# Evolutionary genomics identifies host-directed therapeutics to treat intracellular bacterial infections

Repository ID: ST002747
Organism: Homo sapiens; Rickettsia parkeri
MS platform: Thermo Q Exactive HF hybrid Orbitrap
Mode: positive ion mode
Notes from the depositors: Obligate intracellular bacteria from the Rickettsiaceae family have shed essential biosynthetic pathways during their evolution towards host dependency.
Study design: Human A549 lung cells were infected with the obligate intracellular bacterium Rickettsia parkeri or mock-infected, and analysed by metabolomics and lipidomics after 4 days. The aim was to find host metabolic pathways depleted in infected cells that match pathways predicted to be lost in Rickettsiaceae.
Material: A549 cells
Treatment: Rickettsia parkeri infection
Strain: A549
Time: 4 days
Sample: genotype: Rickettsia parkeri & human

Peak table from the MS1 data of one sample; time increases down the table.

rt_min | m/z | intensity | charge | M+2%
1.20 | 238.2011 | 9.1e5 | - | -
1.20 | 175.1328 | 8.9e5 | - | -
1.20 | 261.0165 | 6.8e5 | - | -
1.20 | 284.2063 | 6.8e5 | - | -
1.20 | 236.1491 | 5.3e5 | - | -
1.20 | 363.9195 | 5.3e5 | - | -
1.20 | 217.9899 | 4.4e5 | - | -
1.20 | 183.0296 | 4.2e5 | - | -
1.20 | 131.0703 | 2.4e5 | - | -
1.20 | 509.7455 | 2.4e5 | - | -
1.20 | 260.1491 | 2.4e5 | - | -
1.21 | 216.1957 | 9.5e5 | - | -
1.21 | 214.1441 | 3.1e5 | - | -
1.21 | 125.0597 | 2.4e5 | - | -
1.22 | 272.2218 | 1.8e6 | 1 | -
1.22 | 371.9462 | 4.7e5 | - | -
1.22 | 107.0702 | 4.3e5 | - | -
1.22 | 305.2142 | 3.5e5 | - | -
1.22 | 165.1121 | 2.3e6 | - | -
1.22 | 99.5122 | 2.0e6 | - | -
1.22 | 182.1386 | 9.5e5 | - | -
1.22 | 460.2938 | 7.4e5 | - | -
1.22 | 217.1798 | 5.4e5 | - | -
1.22 | 214.1015 | 4.7e5 | - | -
1.22 | 267.0426 | 4.0e5 | - | -
1.22 | 276.1805 | 3.6e5 | - | -
1.22 | 390.0599 | 2.5e5 | - | -
1.22 | 231.1053 | 2.5e5 | - | -
1.23 | 254.1596 | 1.4e6 | - | -
1.23 | 372.2226 | 5.9e5 | - | -
1.23 | 160.1331 | 5.1e5 | - | -
1.23 | 103.0753 | 3.1e5 | - | -
1.23 | 114.9562 | 2.3e5 | - | -
1.24 | 88.0756 | 2.5e6 | - | -
1.24 | 252.1439 | 3.7e5 | - | -
1.24 | 270.0785 | 3.3e5 | - | -
1.24 | 237.1330 | 3.1e5 | - | -
1.24 | 146.1175 | 2.7e5 | - | -
1.24 | 291.1986 | 9.5e5 | - | -
1.24 | 214.1013 | 4.4e5 | - | -
1.24 | 348.2014 | 3.4e5 | - | -
1.25 | 125.0709 | 2.7e6 | - | -
1.25 | 289.1830 | 6.8e5 | - | -
1.25 | 447.2824 | 6.2e5 | - | -
1.25 | 95.0855 | 6.2e5 | - | -
1.25 | 387.2672 | 4.8e5 | - | -
1.25 | 224.1491 | 4.4e5 | - | -
1.25 | 207.1224 | 3.7e5 | - | -
1.25 | 362.1740 | 2.6e5 | - | -
1.26 | 341.9235 | 1.1e6 | - | -
1.26 | 158.1175 | 9.5e5 | - | -
1.26 | 298.2222 | 9.2e5 | - | -
1.26 | 281.1956 | 8.1e5 | - | -
1.26 | 504.3196 | 6.4e5 | - | -
1.26 | 298.1857 | 5.7e5 | - | -
1.26 | 100.9323 | 4.5e5 | - | -
1.26 | 416.2484 | 4.3e5 | - | -
1.26 | 334.2219 | 4.1e5 | - | -
1.26 | 296.1702 | 3.3e5 | - | -
1.26 | 222.0162 | 3.1e5 | - | -
1.26 | 77.0388 | 3.0e5 | - | -
1.26 | 268.1753 | 2.2e6 | - | -
1.26 | 90.0085 | 3.6e5 | - | -
1.26 | 275.9815 | 3.3e5 | - | -
1.27 | 270.1909 | 3.0e6 | - | -
1.27 | 104.0706 | 1.3e6 | - | -
1.27 | 264.8917 | 1.1e6 | - | -
1.27 | 253.1644 | 7.0e5 | - | -
1.27 | 282.1909 | 3.9e5 | - | -
1.27 | 187.0964 | 3.7e5 | - | -
1.27 | 224.9882 | 3.6e5 | - | -
1.27 | 258.2062 | 3.6e5 | - | -
1.27 | 317.1956 | 2.8e5 | - | -
1.27 | 110.0151 | 2.7e5 | - | -
1.27 | 151.0752 | 2.5e5 | - | -
1.28 | 548.3461 | 4.6e5 | - | -
1.28 | 179.1101 | 3.7e5 | - | -
1.28 | 204.1229 | 3.0e5 | - | -
1.28 | 449.1555 | 2.9e5 | - | -
1.28 | 220.1541 | 2.4e5 | - | -
1.28 | 215.9783 | 2.1e6 | - | -
1.28 | 212.0003 | 1.8e6 | - | -
1.28 | 253.0268 | 1.7e6 | - | -
1.28 | 357.9303 | 1.3e6 | - | -
1.28 | 351.9505 | 1.3e6 | - | -
1.28 | 72.9371 | 5.8e5 | - | -
1.28 | 168.0105 | 4.1e5 | - | -
1.28 | 203.1642 | 3.2e5 | - | -
1.28 | 145.0541 | 3.1e5 | - | -
1.28 | 235.1537 | 2.7e5 | - | -
1.29 | 109.0224 | 2.2e6 | - | -
1.29 | 80.0495 | 1.9e6 | 1 | -
1.29 | 372.2742 | 1.2e6 | - | -
1.29 | 233.0046 | 6.5e5 | - | -
1.29 | 469.2954 | 5.7e5 | 2 | -
1.29 | 216.1593 | 5.3e5 | - | -
1.29 | 180.1017 | 5.3e5 | - | -
1.29 | 355.2478 | 3.7e5 | - | -
1.29 | 77.0390 | 3.1e5 | - | -
1.29 | 185.0808 | 2.6e5 | - | -
